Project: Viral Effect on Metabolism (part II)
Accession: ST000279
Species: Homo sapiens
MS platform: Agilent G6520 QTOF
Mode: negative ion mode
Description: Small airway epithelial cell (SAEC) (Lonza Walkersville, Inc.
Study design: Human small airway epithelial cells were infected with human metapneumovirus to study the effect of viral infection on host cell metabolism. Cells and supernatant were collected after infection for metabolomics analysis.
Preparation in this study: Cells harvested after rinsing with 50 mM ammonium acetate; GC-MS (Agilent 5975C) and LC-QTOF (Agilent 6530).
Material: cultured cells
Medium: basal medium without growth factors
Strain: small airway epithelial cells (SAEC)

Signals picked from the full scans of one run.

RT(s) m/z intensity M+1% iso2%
1934 419.244 1.3e3 - -
1934 591.341 1.2e3 - -
1935 261.129 1.8e3 - -
1936 366.108 1.4e3 - -
1938 388.134 1.6e3 - -
1938 365.242 1.4e3 - -
1938 609.367 1.2e3 - -
1939 487.281 1.3e3 - -
1940 194.987 1.4e3 - -
1940 404.230 1.2e3 - -
1941 357.000 1.4e3 - -
1941 178.048 1.3e3 - -
1941 420.243 1.2e3 - -
1942 339.199 1.5e3 - -
1943 377.191 1.6e3 - -
1943 326.024 1.3e3 - -
1943 404.234 1.2e3 - -
1944 582.366 1.5e3 - -
1945 210.920 1.5e3 - -
1945 590.347 1.4e3 - -
1945 269.044 1.3e3 - -
1946 248.051 1.9e3 - -
1946 344.996 1.8e3 - -
1946 268.152 1.3e3 - -
1946 366.152 1.3e3 - -
1947 388.133 1.6e3 - -
1947 462.282 1.5e3 - -
1949 461.291 2.0e3 - -
1949 599.376 1.2e3 - -
1950 156.952 1.7e3 - -
1950 277.059 1.6e3 - -
1951 345.003 2.0e3 - -
1952 390.250 1.7e3 - -
1953 263.102 2.1e3 - -
1953 261.129 1.6e3 - -
1955 447.274 2.5e3 - -
1956 327.015 2.3e3 - -
1956 285.261 1.4e3 - -
1956 157.033 1.4e3 - -
1957 446.266 1.5e3 - -
1957 244.987 1.2e3 - -
1958 446.273 1.6e3 - -
1958 555.202 1.3e3 - -
1959 366.109 1.7e3 - -
1960 591.339 1.3e3 - -
1961 289.110 1.4e3 - -
1961 504.234 1.2e3 - -
1962 195.042 1.6e3 - -
1963 287.044 1.6e3 - -
1963 339.195 1.3e3 - -
1963 285.260 1.3e3 - -
1963 457.107 1.2e3 - -
1965 352.091 2.0e3 - -
1965 463.281 1.5e3 - -
1965 404.232 1.3e3 - -
1965 460.282 1.2e3 - -
1966 208.936 1.5e3 - -
1966 441.110 1.3e3 - -
1967 289.119 1.4e3 - -
1967 423.098 1.3e3 - -
1968 255.027 2.3e3 - -
1968 439.113 1.7e3 - -
1969 474.275 1.4e3 - -
1969 417.257 1.3e3 - -
1970 361.191 2.0e3 - -
1973 287.103 1.8e3 - -
1973 435.267 1.3e3 - -
1974 263.103 2.3e3 - -
1974 269.247 1.8e3 - -
1974 119.138 1.3e3 - -
1975 287.101 2.3e3 - -
1975 434.288 1.8e3 - -
1975 339.199 1.3e3 - -
1976 174.960 2.3e3 - -
1976 377.190 1.7e3 - -
1976 194.987 1.5e3 - -
1976 277.057 1.5e3 - -
1976 309.084 1.3e3 - -
1977 345.003 1.7e3 - -
1978 564.339 1.2e3 - -
1979 383.121 2.0e3 - -
1979 304.170 1.6e3 - -
1979 365.248 1.5e3 - -
1980 473.287 1.6e3 - -
1981 449.282 1.6e3 - -
1984 234.051 1.6e3 - -
1984 250.039 1.2e3 - -
1985 207.014 2.1e3 - -
1985 287.047 1.5e3 - -
1986 339.194 1.4e3 - -
1986 178.047 1.3e3 - -
1986 212.073 1.3e3 - -
1987 461.288 1.9e3 - -
1987 269.244 1.7e3 - -
1987 489.298 1.5e3 - -
1988 475.292 1.5e3 - -
1988 117.001 1.4e3 - -
1989 369.102 2.3e3 - -
1989 287.103 1.9e3 - -
1989 365.242 1.5e3 - -
1989 419.240 1.4e3 - -
1990 341.029 2.0e3 - -
1991 347.087 1.4e3 - -
1991 441.117 1.3e3 - -
1992 462.276 1.6e3 - -
1992 609.362 1.4e3 - -
1992 326.025 1.3e3 - -
1993 277.056 1.5e3 - -
1993 391.087 1.3e3 - -
1994 504.236 1.5e3 - -
1996 474.276 1.4e3 - -
1997 265.029 1.2e3 - -
1998 119.138 1.4e3 - -
1998 195.043 1.4e3 - -
2000 269.248 2.0e3 - -
2000 156.950 1.9e3 - -
2000 434.286 1.8e3 - -
2000 276.051 1.7e3 - -
2001 474.280 1.4e3 - -
2001 365.247 1.3e3 - -
2002 345.002 1.9e3 - -
2003 210.924 1.3e3 - -
2004 434.281 1.3e3 - -
2005 248.055 2.0e3 - -
2005 366.108 1.7e3 - -
2008 443.089 1.7e3 - -
2008 462.280 1.3e3 - -
2009 195.042 1.6e3 - -
2009 463.273 1.4e3 - -
2009 417.260 1.2e3 - -
2009 555.203 1.2e3 - -
2010 475.298 1.8e3 - -
2012 248.051 2.0e3 - -
2012 463.280 1.4e3 - -
2013 334.145 2.6e3 - -
2015 461.289 1.8e3 - -
2016 461.292 2.0e3 - -
2017 287.047 1.7e3 - -
2017 297.032 1.3e3 - -
2018 449.285 1.5e3 - -
2022 446.277 1.3e3 - -
2022 276.107 1.2e3 - -
2024 352.040 2.1e3 - -
2024 207.014 2.0e3 - -
2024 439.115 1.3e3 - -
2025 268.153 1.4e3 - -
2026 277.057 1.6e3 - -
2026 474.279 1.3e3 - -
2027 156.952 1.4e3 - -
2027 439.107 1.4e3 - -
2027 365.253 1.3e3 - -
2027 210.924 1.3e3 - -
2030 463.287 1.7e3 - -
2030 339.198 1.6e3 - -
2030 178.046 1.4e3 - -
2031 248.053 2.1e3 - -
2031 306.152 1.3e3 - -
2031 315.254 1.3e3 - -
2031 609.364 1.2e3 - -
2033 269.247 2.0e3 - -
2033 345.002 1.7e3 - -
2033 366.155 1.3e3 - -
2033 504.234 1.3e3 - -
2034 234.050 2.0e3 - -
2034 295.176 1.9e3 - -
2034 352.092 1.9e3 - -
2034 244.989 1.4e3 - -
2034 441.117 1.3e3 - -
2035 307.017 1.8e3 - -
2035 449.280 1.6e3 - -
2035 301.072 1.6e3 - -
2036 383.121 1.9e3 - -
2036 473.284 1.7e3 - -
2036 365.243 1.6e3 - -
2036 316.064 1.5e3 - -
2036 210.919 1.4e3 - -
2036 462.282 1.3e3 - -
2038 285.261 1.5e3 - -
2039 446.268 1.3e3 - -
2040 287.101 2.1e3 - -
2040 326.022 1.4e3 - -
2040 265.031 1.2e3 - -
2041 475.304 1.5e3 - -
2041 390.249 1.5e3 - -
2042 372.112 1.8e3 - -
2042 234.047 1.7e3 - -
2042 377.185 1.4e3 - -
2042 417.266 1.3e3 - -
2043 212.074 1.2e3 - -
2044 334.145 2.3e3 - -
2044 443.091 1.4e3 - -
2044 277.058 1.4e3 - -
2045 418.250 1.6e3 - -
2045 268.153 1.3e3 - -
2046 366.108 1.4e3 - -
2050 301.070 1.4e3 - -
2050 446.268 1.4e3 - -
2050 339.193 1.3e3 - -
2050 391.231 1.2e3 - -
2052 489.298 1.3e3 - -
2053 248.052 1.9e3 - -
2054 377.188 1.5e3 - -
2055 263.102 2.1e3 - -
2055 185.155 1.3e3 - -
2056 277.054 1.6e3 - -
2056 287.222 1.2e3 - -
2057 418.248 1.7e3 - -
2057 449.283 1.5e3 - -
2057 435.262 1.4e3 - -
2057 462.274 1.2e3 - -
2058 248.054 2.0e3 - -
2058 391.237 1.3e3 - -
2058 212.073 1.3e3 - -
2059 195.043 1.6e3 - -
2059 254.024 1.3e3 - -
2062 339.198 1.5e3 - -
2062 301.073 1.2e3 - -
2063 391.231 1.6e3 - -
2064 117.001 1.5e3 - -
2064 277.058 1.4e3 - -
2064 210.922 1.4e3 - -
2064 504.241 1.2e3 - -
2065 388.135 1.6e3 - -
2067 254.074 1.5e3 - -
2068 337.235 2.3e3 - -
2068 383.126 1.8e3 - -
2068 473.282 1.3e3 - -
2069 377.192 1.6e3 - -
2069 391.237 1.6e3 - -
2070 195.046 1.5e3 - -
2071 446.271 1.6e3 - -
2073 365.247 1.3e3 - -
2074 261.127 1.8e3 - -
2074 463.288 1.2e3 - -
2075 394.978 1.9e3 - -
2075 222.034 1.3e3 - -
2076 441.116 1.3e3 - -
2077 156.950 1.8e3 - -
2078 462.276 1.6e3 - -
2078 473.280 1.5e3 - -
2079 248.050 2.2e3 - -
2079 609.357 1.2e3 - -
2080 234.049 1.7e3 - -
2080 269.245 1.7e3 - -
2080 390.247 1.3e3 - -
2080 285.261 1.3e3 - -
2080 417.263 1.3e3 - -
2082 372.117 1.2e3 - -
2083 337.231 1.7e3 - -
2083 210.920 1.4e3 - -
2083 268.153 1.3e3 - -
2085 248.055 2.0e3 - -
2089 289.120 1.4e3 - -
2090 250.033 1.4e3 - -
